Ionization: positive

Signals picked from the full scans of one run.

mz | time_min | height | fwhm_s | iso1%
225.990 | 0.70 | 1.8e2 | 3 | -
413.882 | 0.70 | 1.7e2 | 3 | -
128.022 | 0.70 | 1.3e2 | 5 | -
268.949 | 0.70 | 1.3e2 | 3 | -
151.037 | 0.70 | 1.2e2 | 5 | -
183.966 | 0.70 | 9.4e1 | 4 | -
202.973 | 0.70 | 8.8e1 | 4 | -
383.932 | 0.70 | 8.1e1 | 3 | -
644.863 | 0.70 | 6.5e1 | 3 | -
700.796 | 0.70 | 6.4e1 | 2 | -
215.919 | 0.70 | 5.6e1 | 3 | -
110.002 | 0.71 | 7.6e2 | 5 | -
223.990 | 0.71 | 3.9e2 | 4 | -
182.964 | 0.71 | 3.1e2 | 4 | -
200.974 | 0.71 | 2.8e2 | 4 | -
140.963 | 0.71 | 2.7e2 | 4 | -
254.944 | 0.71 | 2.5e2 | 4 | -
213.918 | 0.71 | 2.2e2 | 4 | -
640.886 | 0.71 | 2.0e2 | 3 | -
638.889 | 0.71 | 1.7e2 | 3 | -
641.880 | 0.71 | 1.7e2 | 3 | -
382.932 | 0.71 | 1.7e2 | 3 | -
639.888 | 0.71 | 1.6e2 | 3 | -
669.842 | 0.71 | 1.5e2 | 3 | -
114.989 | 0.71 | 1.5e2 | 4 | -
224.993 | 0.71 | 1.4e2 | 3 | -
671.838 | 0.71 | 1.4e2 | 3 | -
642.879 | 0.71 | 1.3e2 | 3 | -
184.961 | 0.71 | 1.0e2 | 3 | -
112.969 | 0.71 | 9.4e1 | 4 | -
201.976 | 0.71 | 9.2e1 | 4 | -
444.833 | 0.71 | 6.8e1 | 3 | -
410.923 | 0.71 | 6.2e1 | 4 | -
412.922 | 0.71 | 5.8e1 | 3 | -
269.951 | 0.71 | 5.5e1 | 4 | -
702.790 | 0.71 | 5.4e1 | 3 | -
701.802 | 0.71 | 5.1e1 | 3 | -
527.890 | 0.71 | 5.0e1 | 3 | -
112.006 | 0.72 | 2.8e2 | 5 | -
111.010 | 0.72 | 2.8e2 | 5 | -
231.928 | 0.72 | 1.2e2 | 4 | -
299.902 | 0.72 | 9.8e1 | 3 | -
415.880 | 0.72 | 8.4e1 | 4 | -
510.784 | 0.77 | 9.1e1 | 3 | -
947.566 | 0.77 | 5.7e1 | 3 | -
1098.512 | 0.77 | 5.2e1 | 2 | -
442.797 | 0.78 | 3.2e2 | 3 | -
626.699 | 0.78 | 2.1e2 | 3 | -
610.720 | 0.78 | 1.4e2 | 3 | -
294.850 | 0.78 | 1.4e2 | 4 | -
1030.525 | 0.78 | 1.3e2 | 3 | -
1116.491 | 0.78 | 1.1e2 | 3 | -
696.683 | 0.78 | 1.1e2 | 3 | -
358.836 | 0.78 | 1.1e2 | 3 | -
1200.453 | 0.78 | 9.9e1 | 3 | -
1198.461 | 0.78 | 8.2e1 | 2 | -
1368.383 | 0.78 | 8.1e1 | 2 | -
998.543 | 0.78 | 7.8e1 | 2 | -
276.874 | 0.78 | 7.8e1 | 3 | -
1118.480 | 0.78 | 7.7e1 | 2 | -
846.629 | 0.78 | 5.0e1 | 3 | -
542.732 | 0.79 | 1.5e3 | 3 | -
544.732 | 0.79 | 8.0e2 | 3 | -
460.769 | 0.79 | 5.7e2 | 3 | -
526.761 | 0.79 | 4.4e2 | 5 | -
274.876 | 0.79 | 3.1e2 | 4 | -
710.661 | 0.79 | 2.6e2 | 3 | -
528.759 | 0.79 | 2.3e2 | 4 | -
794.623 | 0.79 | 2.2e2 | 3 | -
796.621 | 0.79 | 2.1e2 | 3 | -
878.581 | 0.79 | 2.0e2 | 3 | -
546.731 | 0.79 | 1.9e2 | 3 | -
291.854 | 0.79 | 1.8e2 | 3 | -
712.657 | 0.79 | 1.7e2 | 4 | -
694.685 | 0.79 | 1.7e2 | 3 | -
1048.507 | 0.79 | 1.7e2 | 2 | -
962.543 | 0.79 | 1.6e2 | 3 | 52
862.608 | 0.79 | 1.4e2 | 4 | -
780.647 | 0.79 | 1.2e2 | 4 | -
1032.526 | 0.79 | 1.2e2 | 3 | -
190.914 | 0.79 | 1.2e2 | 3 | -
864.602 | 0.79 | 1.2e2 | 3 | -
1050.500 | 0.79 | 9.5e1 | 3 | -
1124.467 | 0.79 | 8.7e1 | 3 | 90
1038.512 | 0.79 | 8.3e1 | 2 | 82
952.532 | 0.79 | 7.6e1 | 3 | -
1134.468 | 0.79 | 7.3e1 | 2 | -
1042.499 | 0.79 | 7.2e1 | 3 | -
870.574 | 0.79 | 7.1e1 | 2 | -
1138.443 | 0.79 | 6.9e1 | 3 | -
1210.424 | 0.79 | 6.6e1 | 2 | -
1131.468 | 0.79 | 6.3e1 | 2 | -
1088.476 | 0.79 | 5.4e1 | 2 | -
1386.352 | 0.79 | 5.1e1 | 2 | -
290.846 | 0.79 | 3.3e3 | 3 | -
206.881 | 0.79 | 1.8e3 | 2 | -
458.770 | 0.79 | 1.2e3 | 3 | -
292.848 | 0.79 | 1.2e3 | 3 | -
122.923 | 0.79 | 1.1e3 | 4 | -
208.886 | 0.79 | 6.7e2 | 3 | -
374.811 | 0.79 | 2.7e2 | 2 | -
124.925 | 0.79 | 2.1e2 | 3 | -
628.698 | 0.79 | 1.7e2 | 2 | -
548.701 | 0.79 | 1.4e2 | 2 | -
464.734 | 0.79 | 1.2e2 | 2 | -
1284.418 | 0.79 | 9.8e1 | 4 | -
886.545 | 0.79 | 8.6e1 | 3 | -
868.572 | 0.79 | 8.3e1 | 2 | -
882.582 | 0.79 | 7.9e1 | 3 | -
382.769 | 0.79 | 7.8e1 | 2 | -
956.538 | 0.79 | 7.3e1 | 4 | -
965.541 | 0.79 | 7.0e1 | 4 | -
210.886 | 0.79 | 5.9e1 | 3 | -
1167.457 | 0.79 | 5.7e1 | 2 | 100
1293.396 | 0.79 | 5.0e1 | 3 | -
212.852 | 0.81 | 3.7e2 | 2 | -
214.851 | 0.81 | 1.0e2 | 3 | -
448.757 | 0.81 | 6.6e1 | 3 | -
185.034 | 0.82 | 3.8e2 | 2 | -
756.584 | 0.82 | 5.8e1 | 3 | -
174.896 | 0.83 | 1.8e2 | 3 | -
310.828 | 0.83 | 1.4e2 | 3 | -
184.075 | 0.83 | 1.1e2 | 2 | -
680.671 | 0.83 | 7.9e1 | 2 | -
544.741 | 0.83 | 7.5e1 | 2 | -
305.137 | 0.84 | 1.1e2 | 4 | -
258.113 | 0.85 | 1.3e2 | 3 | -
186.018 | 0.85 | 9.7e1 | 2 | -
148.059 | 0.85 | 4.7e2 | 3 | 11
130.049 | 0.85 | 3.6e2 | 4 | -
104.072 | 0.85 | 1.2e2 | 2 | -
147.078 | 0.86 | 1.8e2 | 4 | -
102.055 | 0.86 | 1.1e2 | 3 | -
219.028 | 0.87 | 1.5e2 | 6 | -
215.021 | 0.87 | 1.1e2 | 4 | -
455.119 | 0.90 | 4.7e2 | 2 | 18
138.054 | 0.90 | 3.5e2 | 3 | -
293.065 | 0.91 | 4.8e2 | 2 | -
307.046 | 0.91 | 1.1e2 | 2 | -
263.018 | 0.92 | 4.3e2 | 7 | -
116.070 | 0.92 | 2.8e2 | 3 | -
543.134 | 0.94 | 9.6e2 | 3 | 23
365.106 | 0.94 | 4.6e2 | 5 | -
490.181 | 0.94 | 1.8e2 | 3 | -
523.190 | 0.94 | 1.3e2 | 2 | -
707.222 | 0.94 | 1.1e2 | 4 | -
163.061 | 0.94 | 1.0e2 | 4 | -
527.160 | 0.94 | 9.5e1 | 3 | -
885.253 | 0.94 | 7.1e1 | 3 | -
900.220 | 0.94 | 5.8e1 | 3 | 56
677.188 | 0.94 | 5.6e1 | 2 | -
325.114 | 0.95 | 5.9e2 | 2 | 15
343.126 | 0.95 | 3.5e2 | 2 | -
335.065 | 0.95 | 3.4e2 | 3 | -
127.039 | 0.95 | 2.7e2 | 3 | -
505.179 | 0.95 | 2.0e2 | 3 | -
145.051 | 0.95 | 1.9e2 | 3 | -
325.043 | 0.95 | 1.5e2 | 2 | -
277.113 | 0.95 | 1.3e2 | 3 | -
289.093 | 0.95 | 1.3e2 | 2 | -
783.225 | 0.95 | 9.4e1 | 3 | -
349.074 | 0.95 | 9.4e1 | 3 | -
279.051 | 0.95 | 8.1e1 | 3 | -
1189.440 | 0.95 | 6.6e1 | 3 | -
883.761 | 0.95 | 6.4e1 | 2 | 49
276.121 | 0.96 | 3.5e2 | 3 | -
738.157 | 0.96 | 2.0e2 | 4 | 65
484.123 | 0.96 | 1.2e2 | 2 | -
541.140 | 0.96 | 1.1e2 | 3 | 43
712.199 | 0.96 | 1.1e2 | 3 | 53
558.096 | 0.96 | 9.4e1 | 3 | -
514.132 | 0.96 | 9.2e1 | 3 | -
725.207 | 0.96 | 6.7e1 | 3 | -
383.081 | 0.96 | 6.1e2 | 5 | 15
576.106 | 0.96 | 9.9e1 | 4 | -
366.107 | 0.96 | 8.0e1 | 2 | 28
275.995 | 0.96 | 7.4e1 | 10 | -
414.050 | 0.96 | 6.7e1 | 3 | -
476.162 | 0.96 | 6.5e1 | 3 | -
396.037 | 0.97 | 1.0e2 | 8 | -
837.139 | 0.97 | 7.9e1 | 4 | -
836.131 | 0.97 | 6.0e1 | 5 | -
859.132 | 0.97 | 5.6e1 | 4 | -
247.046 | 0.98 | 5.2e1 | 4 | -
118.087 | 1.01 | 6.1e1 | 6 | -
277.975 | 1.12 | 8.1e1 | 6 | -
276.124 | 1.18 | 6.2e1 | 6 | -
118.088 | 1.29 | 7.8e1 | 4 | -
484.118 | 1.30 | 8.7e1 | 2 | -
348.071 | 1.31 | 6.7e2 | 3 | 15
150.060 | 1.42 | 9.9e1 | 5 | -
133.034 | 1.43 | 7.1e1 | 5 | -
227.017 | 1.47 | 1.5e2 | 6 | -
143.034 | 1.47 | 5.6e1 | 4 | -
169.014 | 1.48 | 2.3e2 | 3 | -
227.019 | 1.48 | 1.8e2 | 4 | -
242.992 | 1.48 | 1.4e2 | 5 | -
462.982 | 1.48 | 1.1e2 | 3 | -
449.975 | 1.48 | 1.1e2 | 3 | -
125.025 | 1.48 | 7.2e1 | 3 | -
